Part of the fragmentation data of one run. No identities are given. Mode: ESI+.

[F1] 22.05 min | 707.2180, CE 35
"MZ","abundance"
"689.464","9"
"614.394","3"
"599.043","4"
"587.013","3"
"365.253","100"

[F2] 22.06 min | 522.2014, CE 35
"MZ","abundance"
"512.815","6"
"511.133","12"
"508.700","12"
"503.738","22"
"493.202","16"
"492.051","3"
"488.898","7"
"487.370","6"
"486.761","100"
"486.032","23"
"463.522","9"
"449.259","5"
"433.272","3"
"432.441","16"
"431.425","7"
"395.088","8"
"388.231","4"
"342.768","20"
"324.892","74"
"271.212","3"
"255.221","4"
"254.306","15"

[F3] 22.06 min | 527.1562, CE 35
"MZ","abundance"
"509.334","7"
"467.221","12"
"365.239","100"
"347.247","32"

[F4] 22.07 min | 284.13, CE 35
"MZ","abundance"
"266.906","63"
"263.760","4"
"256.312","5"
"249.155","100"
"151.965","49"

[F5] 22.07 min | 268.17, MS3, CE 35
"MZ","abundance"
"252.198","5"
"212.135","100"

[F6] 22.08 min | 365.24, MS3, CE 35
"MZ","abundance"
"305.162","53"
"275.190","18"
"246.374","4"
"203.029","100"
"185.029","33"

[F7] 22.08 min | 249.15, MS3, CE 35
"MZ","abundance"
"231.088","100"
"174.951","25"
"156.980","45"

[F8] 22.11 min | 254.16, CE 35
"MZ","abundance"
"237.177","52"
"236.084","4"
"220.076","4"
"212.098","4"
"195.063","100"
"194.105","60"

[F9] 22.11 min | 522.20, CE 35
"MZ","abundance"
"504.751","56"
"504.147","26"
"502.913","10"
"499.592","11"
"495.759","4"
"486.895","100"
"486.212","7"
"462.221","4"
"428.245","7"
"360.241","5"
"342.795","19"
"330.217","4"
"324.920","77"
"271.302","5"
"260.937","4"
"258.986","3"
"254.027","7"

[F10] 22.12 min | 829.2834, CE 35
"MZ","abundance"
"810.855","21"
"683.502","27"
"648.240","14"
"631.404","100"
"608.047","52"

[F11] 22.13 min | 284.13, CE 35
"MZ","abundance"
"266.979","47"
"266.178","14"
"265.074","6"
"249.049","100"
"247.155","3"
"151.945","66"

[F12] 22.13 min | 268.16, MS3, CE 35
"MZ","abundance"
"252.231","4"
"212.117","100"

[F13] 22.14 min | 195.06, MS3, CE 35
"MZ","abundance"
"167.115","100"
"152.857","4"
"125.050","19"
"98.039","18"

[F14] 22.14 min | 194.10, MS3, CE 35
"MZ","abundance"
"167.288","3"
"166.151","100"
"125.176","3"
"70.028","4"

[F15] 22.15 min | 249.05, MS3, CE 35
"MZ","abundance"
"231.078","100"
"175.123","30"
"156.961","52"
"74.991","4"

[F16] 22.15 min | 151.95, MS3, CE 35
"MZ","abundance"
"135.239","100"
"109.262","39"

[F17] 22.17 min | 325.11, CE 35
"MZ","abundance"
"288.773","8"
"269.149","32"
"268.147","100"
"212.062","3"

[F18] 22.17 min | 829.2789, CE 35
"MZ","abundance"
"769.147","45"
"708.826","39"
"617.518","21"
"486.819","100"

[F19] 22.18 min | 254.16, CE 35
"MZ","abundance"
"237.131","53"
"236.243","13"
"220.120","4"
"195.162","100"
"194.201","96"

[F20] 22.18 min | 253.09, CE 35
"MZ","abundance"
"234.763","40"
"225.142","9"
"216.865","9"
"216.026","10"
"211.963","3"
"208.165","12"
"207.196","17"
"198.887","5"
"197.126","6"
"193.050","3"
"191.904","3"
"183.102","5"
"179.010","3"
"168.995","9"
"157.856","4"
"151.029","4"
"137.024","100"
"135.928","27"
"122.046","4"
"109.001","4"
"103.934","5"

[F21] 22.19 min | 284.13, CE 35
"MZ","abundance"
"266.898","37"
"265.996","17"
"265.266","6"
"263.879","3"
"249.091","73"
"247.285","9"
"239.230","6"
"238.001","5"
"152.029","100"

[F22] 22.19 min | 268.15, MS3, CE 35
"MZ","abundance"
"251.966","4"
"212.075","100"
"155.078","4"

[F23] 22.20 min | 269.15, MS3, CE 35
"MZ","abundance"
"213.086","100"
"211.921","14"
"156.104","14"
"128.807","3"

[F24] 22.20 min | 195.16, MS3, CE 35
"MZ","abundance"
"167.058","100"
"125.135","8"
"70.122","3"

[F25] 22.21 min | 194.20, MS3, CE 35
"MZ","abundance"
"176.974","4"
"176.104","7"
"167.039","31"
"166.050","100"
"124.932","8"
"96.950","16"

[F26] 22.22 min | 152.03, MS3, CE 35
"MZ","abundance"
"148.476","100"
"134.877","98"

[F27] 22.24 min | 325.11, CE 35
"MZ","abundance"
"288.845","7"
"269.149","27"
"268.140","100"

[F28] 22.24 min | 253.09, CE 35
"MZ","abundance"
"236.202","5"
"235.010","42"
"225.276","14"
"217.113","6"
"211.882","13"
"206.973","9"
"198.216","4"
"178.014","4"
"171.114","7"
"137.067","100"

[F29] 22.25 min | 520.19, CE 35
"MZ","abundance"
"515.548","9"
"511.320","17"
"506.302","23"
"503.855","4"
"503.067","7"
"502.455","42"
"500.355","5"
"484.503","5"
"483.683","6"
"474.312","12"
"465.028","13"
"461.400","3"
"460.404","10"
"448.684","8"
"442.435","9"
"441.261","19"
"430.026","6"
"268.061","100"
"151.992","4"

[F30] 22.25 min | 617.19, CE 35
"MZ","abundance"
"599.185","11"
"456.330","6"
"455.195","67"
"365.215","100"
"348.914","3"
"275.165","35"

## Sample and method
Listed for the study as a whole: food metagenome, blank sample
Acquired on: LTQ-FT (Thermo Fisher Scientific)
Sample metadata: organism: food metagenome; food: Bread
Title: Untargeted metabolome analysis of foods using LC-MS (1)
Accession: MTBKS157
